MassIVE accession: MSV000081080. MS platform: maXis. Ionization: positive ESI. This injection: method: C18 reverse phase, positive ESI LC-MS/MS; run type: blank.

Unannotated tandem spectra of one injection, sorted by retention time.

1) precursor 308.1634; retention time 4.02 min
**++ [8–33 %]** 272.930, 269.916, 260.916, 247.876, 245.103, 236.046, 226.096, 222.049, 219.020, 218.026, 213.942, 206.895, 205.109, 200.855, 199.960, 194.910, 191.091, 178.080, 173.062, 157.046, 154.906, 154.061, 153.002, 152.118, 139.039, 138.074, 133.097, 126.073, 124.048, 121.027, 112.062, 95.043, 92.053
**+++ [> 33 %]** 156.079, 156.012, 108.046

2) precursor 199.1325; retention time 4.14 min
**+ [≤ 8 %]** 165.073, 106.992
**++ [8–33 %]** 192.985, 184.960, 181.061, 178.951, 176.983, 175.975, 171.958, 170.963, 168.986, 158.972, 157.966, 157.819, 157.073, 152.949, 150.014, 146.976, 142.073, 141.961, 141.077, 140.960, 139.044, 134.946, 122.952, 118.038, 116.928, 111.100, 96.938, 92.968, 91.057, 62.942, 46.055
**+++ [> 33 %]** 174.976, 156.965, 138.955

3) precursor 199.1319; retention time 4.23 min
**+ [≤ 8 %]** 165.076, 161.959, 122.952, 84.119
**++ [8–33 %]** 194.990, 192.994, 188.972, 185.967, 183.083, 181.066, 177.990, 176.978, 175.972, 170.969, 169.014, 168.959, 168.942, 158.973, 157.971, 155.987, 143.944, 140.959, 138.956, 130.069, 129.023, 125.984, 123.042, 120.954, 107.060, 98.981, 91.055, 84.965, 79.003, 63.996
**+++ [> 33 %]** 174.977, 156.965

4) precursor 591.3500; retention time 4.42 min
**+ [≤ 8 %]** 280.198, 234.137, 191.087, 155.088, 117.071, 105.072
**++ [8–33 %]** 279.195, 233.134
**+++ [> 33 %]** 278.192

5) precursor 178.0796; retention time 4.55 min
**+ [≤ 8 %]** 176.063, 172.924, 169.066, 168.929, 163.214, 162.174, 158.964, 153.970, 153.068, 151.971, 151.056, 150.041, 140.956, 132.046, 128.065, 94.948, 93.119, 88.958, 74.931, 53.018
**++ [8–33 %]** 152.064
**+++ [> 33 %]** 178.080

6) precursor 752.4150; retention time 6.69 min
**++ [8–33 %]** 587.260, 540.291, 528.274, 523.322, 522.704, 494.258, 493.277, 470.295, 468.788, 426.236, 385.207, 371.226, 359.132, 357.179, 316.158, 315.130, 298.140, 298.110, 286.141, 281.076, 270.104, 248.109, 245.086, 243.146, 226.123, 213.071, 201.124, 199.182, 187.146, 173.127, 159.094, 115.053, 86.097, 84.050
**+++ [> 33 %]** 231.080, 129.103

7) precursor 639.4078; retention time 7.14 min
**+ [≤ 8 %]** 634.367, 620.673, 614.256, 592.600, 541.474, 540.327, 503.804, 480.834, 465.853, 456.814, 445.133, 435.928, 432.317, 422.801, 391.475, 380.272, 376.246, 375.244, 368.877, 365.133, 357.233, 339.220, 333.849, 331.232, 314.872, 304.899, 303.706, 301.143, 294.179, 259.115, 256.001, 243.117, 184.123, 184.101, 171.064
**+++ [> 33 %]** 639.407

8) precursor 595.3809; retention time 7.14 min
**+ [≤ 8 %]** 574.167, 523.278, 509.276, 453.290, 451.953, 446.182, 439.343, 434.945, 430.863, 423.832, 421.829, 420.894, 373.127, 335.358, 335.323, 330.892, 329.880, 325.223, 319.229, 318.239, 317.208, 314.223, 311.081, 304.868, 301.140, 293.210, 272.155, 202.043, 189.090, 184.107, 183.105, 168.916, 167.105, 161.101, 155.069
**+++ [> 33 %]** 595.383

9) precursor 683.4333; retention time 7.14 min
**+ [≤ 8 %]** 681.682, 665.195, 590.777, 568.769, 567.324, 560.747, 557.302, 550.793, 547.885, 495.792, 494.093, 490.419, 485.186, 480.834, 464.952, 461.316, 440.802, 418.849, 405.339, 385.172, 382.862, 353.269, 346.849, 345.232, 332.227, 328.232, 307.891, 274.149, 260.120, 247.194, 243.129, 233.129, 155.074, 150.936, 134.089
**+++ [> 33 %]** 683.433

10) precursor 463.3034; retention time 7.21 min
**+ [≤ 8 %]** 412.369, 405.283, 404.911, 403.178, 402.271, 395.198, 366.669, 359.303, 349.193, 345.253, 344.887, 340.225, 313.227, 313.034, 306.825, 301.172, 299.908, 297.118, 283.915, 273.074, 259.089, 253.137, 247.132, 234.902, 208.069, 199.091, 191.179, 188.070, 175.084, 155.074, 111.043
**++ [8–33 %]** 394.198, 393.191, 339.217, 337.164
**+++ [> 33 %]** 463.303

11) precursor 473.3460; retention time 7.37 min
**+ [≤ 8 %]** 454.548, 445.804, 431.251, 412.886, 409.203, 387.204, 374.826, 374.330, 371.068, 361.227, 345.237, 343.861, 337.199, 336.200, 327.354, 324.322, 321.215, 300.892, 292.905, 274.225, 271.077, 253.248, 242.033, 235.247, 225.045, 206.932, 202.940, 199.042, 194.125, 163.064, 111.119, 111.037, 93.071
**++ [8–33 %]** 410.817, 407.218
**+++ [> 33 %]** 473.344

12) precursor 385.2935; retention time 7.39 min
**+ [≤ 8 %]** 382.333, 370.157, 360.849, 359.190, 353.049, 341.209, 340.210, 339.212, 324.221, 321.086, 315.191, 313.093, 289.100, 285.189, 275.203, 273.218, 248.948, 238.103, 225.081, 224.913, 191.145, 147.966, 146.112, 145.074, 109.106, 85.029, 81.003
**++ [8–33 %]** 373.235, 355.215, 324.328, 321.211, 317.938, 173.075, 149.098, 99.080
**+++ [> 33 %]** 385.294

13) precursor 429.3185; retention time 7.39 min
**+ [≤ 8 %]** 413.273, 399.850, 390.355, 370.199, 363.134, 361.272, 357.225, 342.182, 341.245, 337.206, 333.094, 325.334, 312.875, 312.383, 308.115, 300.234, 297.231, 289.086, 278.902, 277.007, 271.168, 266.121, 264.955, 252.900, 250.166, 246.866, 238.815, 230.973, 175.034, 139.157
**++ [8–33 %]** 359.095, 351.336, 340.228, 324.326, 311.295
**+++ [> 33 %]** 429.319

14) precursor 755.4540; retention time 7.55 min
**++ [8–33 %]** 618.684, 587.300, 543.261, 541.349, 537.153, 506.159, 483.799, 474.159, 456.154, 438.810, 429.239, 394.826, 392.739, 367.157, 359.139, 357.227, 298.110, 287.150, 286.147, 284.164, 279.148, 275.208, 273.176, 257.170, 255.154, 240.764, 231.080, 227.173, 213.067, 187.140, 160.050, 129.104, 101.076, 85.049
**+++ [> 33 %]** 755.455, 201.121

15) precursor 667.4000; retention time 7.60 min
**+ [≤ 8 %]** 628.279, 622.716, 612.125, 578.505, 551.124, 532.922, 532.771, 528.796, 517.424, 499.290, 482.894, 468.173, 466.789, 415.820, 410.241, 375.242, 370.869, 337.199, 337.068, 333.874, 327.670, 323.098, 318.960, 313.885, 283.891, 270.926, 240.080, 217.091, 186.100, 172.036, 164.923, 156.912, 142.965, 134.926, 89.061
**+++ [> 33 %]** 667.404

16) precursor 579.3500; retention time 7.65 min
**+ [≤ 8 %]** 576.422, 500.811, 493.296, 462.821, 450.814, 410.182, 395.913, 395.834, 369.225, 368.877, 345.249, 334.409, 329.888, 329.859, 327.232, 315.201, 312.865, 291.230, 290.220, 279.198, 278.201, 240.937, 233.072, 224.980, 191.091, 174.052, 164.948, 160.047, 155.032, 113.996, 111.046
**++ [8–33 %]** 325.205, 302.139, 301.135, 107.052
**+++ [> 33 %]** 579.351

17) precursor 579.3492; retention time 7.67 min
**+ [≤ 8 %]** 577.802, 536.867, 533.336, 474.803, 453.226, 424.852, 407.330, 398.868, 382.831, 351.124, 343.190, 342.163, 335.311, 314.999, 307.218, 303.020, 298.229, 256.899, 254.908, 243.108, 231.938, 207.210, 199.081, 189.016, 149.064, 95.084
**++ [8–33 %]** 577.414, 576.424, 460.863, 383.395, 305.242, 301.140, 246.080, 155.037, 104.054
**+++ [> 33 %]** 579.348

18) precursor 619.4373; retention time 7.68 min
**+ [≤ 8 %]** 575.168, 455.987, 416.961, 415.970, 413.980, 407.796, 393.975, 393.011, 385.812, 362.297, 350.871, 349.241, 347.171, 346.198, 311.254, 310.990, 292.918, 288.917, 248.227, 248.205, 247.961, 240.230, 230.928, 217.027, 199.994, 191.968, 184.965, 133.087
**++ [8–33 %]** 558.015, 540.078, 477.992, 331.955, 329.970, 240.918
**+++ [> 33 %]** 619.439, 540.008

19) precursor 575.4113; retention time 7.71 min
**+ [≤ 8 %]** 533.179, 503.068, 460.803, 459.319, 459.170, 392.859, 391.180, 351.284, 335.249, 327.182, 323.212, 307.209, 292.150, 273.177, 257.900, 240.918, 235.283, 229.071, 221.149, 201.930, 95.045
**++ [8–33 %]** 573.186, 438.131, 403.232, 347.196, 321.194, 304.188, 301.141, 286.173, 285.172, 271.093, 267.158, 192.936, 85.104
**+++ [> 33 %]** 575.410, 303.185

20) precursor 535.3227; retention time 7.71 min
**+ [≤ 8 %]** 528.804, 515.409, 487.324, 341.226, 327.235, 321.195, 303.134, 288.178, 272.112, 268.175, 265.078, 252.903, 247.138, 227.059, 214.990, 194.943, 183.061, 155.032, 145.105, 144.084
**++ [8–33 %]** 533.279, 511.193, 495.366, 489.313, 449.206, 363.243, 321.396, 304.185, 286.177, 285.178, 267.163, 261.150, 199.061, 152.975
**+++ [> 33 %]** 535.323, 303.183

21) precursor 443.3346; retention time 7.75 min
**+ [≤ 8 %]** 441.266, 436.967, 424.331, 415.666, 399.282, 399.234, 395.216, 387.259, 385.262, 381.222, 372.846, 370.233, 367.244, 361.102, 353.766, 342.233, 339.224, 331.145, 323.238, 320.072, 317.212, 307.891, 285.172, 275.091, 263.917, 262.953, 259.803, 234.975, 217.012, 187.108, 178.919, 164.991, 142.944, 135.051, 114.098
**+++ [> 33 %]** 443.335

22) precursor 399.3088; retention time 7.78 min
**+ [≤ 8 %]** 397.296, 395.969, 383.255, 372.252, 364.860, 359.725, 356.888, 356.212, 343.229, 338.302, 337.184, 315.147, 312.158, 307.857, 303.183, 302.889, 255.130, 254.902, 253.118, 251.041, 238.244, 217.106, 181.126, 179.148, 62.022
**++ [8–33 %]** 351.154, 310.187, 290.901, 277.080, 272.886, 257.233, 227.062, 203.030, 155.000, 153.987
**+++ [> 33 %]** 399.309

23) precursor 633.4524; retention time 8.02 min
**+ [≤ 8 %]** 630.992, 580.779, 559.247, 476.828, 367.351, 356.989, 349.264, 343.235, 343.154, 341.238, 337.108, 331.268, 322.871, 311.190, 306.247, 301.224, 300.888, 295.165, 274.834, 246.124, 217.094, 158.968
**++ [8–33 %]** 540.799, 480.796, 477.497, 402.853, 373.223, 362.854, 351.262, 339.223, 327.239, 303.010, 226.952, 211.036, 90.979
**+++ [> 33 %]** 633.453

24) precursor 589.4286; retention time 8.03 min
**+ [≤ 8 %]** 587.597, 528.160, 514.350, 456.793, 437.998, 424.856, 405.767, 404.955, 396.111, 362.861, 358.870, 357.256, 322.859, 319.201, 315.221, 315.197, 305.243, 301.131, 298.868, 291.230, 291.111, 289.056, 276.884, 263.130, 260.140, 258.718, 256.061, 251.167, 229.005, 216.088, 209.117, 171.104, 161.131, 125.037
**++ [8–33 %]** 303.239
**+++ [> 33 %]** 589.427

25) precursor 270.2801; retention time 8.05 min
**++ [8–33 %]** 255.203, 228.226, 222.034, 215.148, 214.216, 208.155, 203.142, 189.167, 189.127, 188.117, 175.144, 175.114, 172.169, 172.096, 162.126, 159.153, 158.122, 145.101, 137.138, 133.967, 121.062, 117.085, 109.071, 107.089, 100.093, 98.993, 97.072, 88.079, 86.064
**+++ [> 33 %]** 270.282, 258.196, 201.165, 159.120, 157.103, 111.082, 109.104

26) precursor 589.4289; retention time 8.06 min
**+ [≤ 8 %]** 548.379, 508.832, 505.139, 504.831, 500.913, 472.804, 440.026, 434.121, 415.832, 414.831, 379.211, 360.185, 354.967, 329.108, 324.877, 320.269, 308.911, 205.194
**++ [8–33 %]** 534.433, 445.909, 431.858, 399.846, 396.297, 391.279, 367.046, 354.121, 322.873, 317.197, 316.189, 305.246, 301.141, 256.889, 228.067, 161.090, 140.966
**+++ [> 33 %]** 589.426

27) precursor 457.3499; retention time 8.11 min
**+ [≤ 8 %]** 423.144, 421.763, 418.199, 417.214, 416.233, 376.822, 355.207, 343.215, 341.197, 337.183, 333.206, 321.236, 318.828, 304.871, 298.274, 295.889, 284.267, 282.282, 273.225, 261.128, 236.135, 233.069, 231.182, 227.197, 215.151, 200.208, 193.011, 191.115, 174.141, 140.971, 124.123, 107.971, 97.070, 81.075
**++ [8–33 %]** 97.032
**+++ [> 33 %]** 457.349

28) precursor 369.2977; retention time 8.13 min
**+ [≤ 8 %]** 359.789, 357.222, 341.230, 325.199, 318.218, 309.219, 309.170, 302.872, 293.276, 281.785, 281.228, 273.140, 242.770, 233.083, 231.100, 220.984, 217.133, 197.089, 194.017, 192.903, 185.060, 182.100, 160.115, 159.123, 149.035, 147.116, 146.108, 140.002, 128.951, 124.092
**++ [8–33 %]** 328.232, 327.231, 324.325, 204.151, 187.075
**+++ [> 33 %]** 369.297

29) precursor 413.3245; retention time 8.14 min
**+ [≤ 8 %]** 410.472, 409.219, 400.969, 380.187, 373.261, 337.207, 331.225, 313.217, 309.201, 302.886, 300.900, 295.066, 289.252, 283.165, 279.341, 240.935, 236.010, 234.930, 233.123, 230.203, 218.950, 209.074, 204.102, 184.985, 175.996, 174.990, 167.998, 163.148, 133.069, 132.989, 123.117, 119.086
**++ [8–33 %]** 411.474, 357.203, 244.219
**+++ [> 33 %]** 413.323

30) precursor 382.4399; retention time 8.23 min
**+ [≤ 8 %]** 380.330, 364.241, 341.265, 341.223, 339.840, 339.229, 337.246, 321.211, 298.137, 295.200, 268.087, 264.981, 260.910, 250.075, 225.887, 215.258, 215.101, 212.245, 212.042, 192.095, 186.219, 182.014, 159.083, 159.033, 153.009, 144.010, 143.020, 142.996, 141.067, 139.117, 135.125, 124.119, 107.973, 89.881
**++ [8–33 %]** 214.255
**+++ [> 33 %]** 382.440

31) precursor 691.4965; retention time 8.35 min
**+ [≤ 8 %]** 646.425, 630.337, 628.931, 516.800, 511.926, 480.785, 468.323, 458.797, 442.833, 421.257, 410.264, 400.824, 382.838, 358.880, 351.041, 345.248, 339.869, 307.124, 301.893, 300.885, 289.164, 284.135, 278.195, 260.136, 238.821, 169.032
**++ [8–33 %]** 469.834, 461.794, 445.258, 389.848, 356.868, 239.864, 200.920, 156.019, 136.083
**+++ [> 33 %]** 691.495

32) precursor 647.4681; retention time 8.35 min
**+ [≤ 8 %]** 643.991, 613.285, 612.085, 610.738, 605.331, 540.807, 520.802, 520.272, 515.206, 487.017, 485.776, 448.351, 422.817, 403.208, 400.852, 376.860, 374.241, 373.224, 372.109, 371.155, 359.890, 342.958, 341.296, 328.221, 301.219, 294.867, 277.142, 247.108, 242.928, 234.086, 233.138, 214.003, 181.947, 175.042, 164.920
**+++ [> 33 %]** 647.469

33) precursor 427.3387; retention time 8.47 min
**+ [≤ 8 %]** 425.295, 411.373, 406.144, 385.153, 371.248, 355.050, 347.184, 333.083, 331.887, 331.237, 331.211, 329.169, 325.339, 324.330, 319.048, 259.108, 256.068, 233.980, 227.062, 222.111, 216.152, 191.110, 187.078, 184.021, 179.111, 173.096, 167.143, 158.965, 147.121, 142.137, 135.122, 106.065, 55.903, 46.037
**++ [8–33 %]** 141.065
**+++ [> 33 %]** 427.340

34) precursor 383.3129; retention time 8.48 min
**++ [8–33 %]** 381.203, 345.215, 338.340, 331.246, 331.212, 321.329, 313.206, 310.187, 304.307, 295.182, 285.125, 277.255, 261.257, 228.088, 215.005, 214.253, 189.125, 179.015, 174.013, 170.164, 159.124, 149.134, 135.116, 131.086, 128.115, 127.113, 114.095, 111.082, 109.104, 97.070, 93.071, 92.056, 90.979, 83.088, 62.907
**+++ [> 33 %]** 383.314

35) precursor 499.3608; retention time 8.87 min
**+ [≤ 8 %]** 488.866, 354.072, 227.098, 166.055
**++ [8–33 %]** 497.359, 496.282, 481.283, 475.045, 460.312, 459.148, 458.233, 441.328, 433.288, 420.820, 384.295, 382.298, 374.018, 373.235, 360.849, 357.188, 340.873, 332.147, 327.215, 322.871, 302.885, 300.920, 277.258, 271.165, 256.255, 226.952, 200.934, 195.004, 158.972, 107.965, 90.977
**+++ [> 33 %]** 499.361

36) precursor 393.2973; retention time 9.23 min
**+ [≤ 8 %]** 391.216, 379.195, 350.241, 349.067, 335.740, 329.248, 327.220, 300.149, 285.182, 256.115, 245.108, 243.061, 233.163, 204.105, 202.125, 200.928, 186.095, 184.890, 167.035, 151.107, 151.029, 147.082, 140.051, 111.976, 109.104, 65.987
**++ [8–33 %]** 393.298, 391.319, 391.287, 279.156, 206.119, 150.027, 128.878, 111.083, 107.056
**+++ [> 33 %]** 149.025

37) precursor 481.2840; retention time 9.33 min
**+ [≤ 8 %]** 437.333, 379.079, 347.198, 344.226, 339.096, 299.068, 297.183, 278.186, 216.088, 184.890, 116.077
**++ [8–33 %]** 479.328, 479.259, 424.131, 392.267, 362.846, 348.168, 345.891, 341.230, 335.988, 324.805, 315.199, 309.177, 283.265, 276.961, 267.134, 255.038, 247.125, 233.123, 222.909, 213.036, 182.895, 177.163, 160.040, 135.083
**+++ [> 33 %]** 481.281

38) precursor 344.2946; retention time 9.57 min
**+ [≤ 8 %]** 342.351, 342.325, 325.292, 314.252, 303.142, 297.296, 297.176, 297.125, 288.232, 286.315, 286.160, 283.270, 275.223, 273.205, 273.182, 271.132, 259.195, 240.230, 233.813, 231.161, 230.074, 223.194, 218.171, 184.889, 168.090, 146.100
**++ [8–33 %]** 342.277, 329.274, 328.262, 319.173, 307.180, 265.250, 222.109, 204.136, 194.125
**+++ [> 33 %]** 344.297

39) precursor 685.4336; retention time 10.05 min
**++ [8–33 %]** 683.431, 672.000, 638.755, 622.705, 621.489, 617.206, 570.386, 520.063, 505.295, 479.827, 460.300, 449.282, 438.713, 416.943, 402.191, 375.076, 360.989, 345.241, 343.220, 342.811, 317.204, 315.189, 309.075, 299.122, 275.965, 259.130, 254.978, 221.007, 184.974, 175.953, 147.121, 140.075, 133.085, 86.092, 82.945
**+++ [> 33 %]** 685.430

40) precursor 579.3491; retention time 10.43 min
**++ [8–33 %]** 535.500, 534.456, 518.515, 492.292, 467.343, 443.327, 437.740, 413.197, 394.218, 373.240, 357.151, 345.034, 344.805, 343.234, 341.226, 327.225, 315.172, 312.924, 301.141, 295.196, 294.898, 276.994, 276.871, 263.140, 255.063, 251.010, 249.045, 233.075, 206.898, 199.062, 190.898, 175.959, 154.017, 139.039, 132.987
**+++ [> 33 %]** 579.350
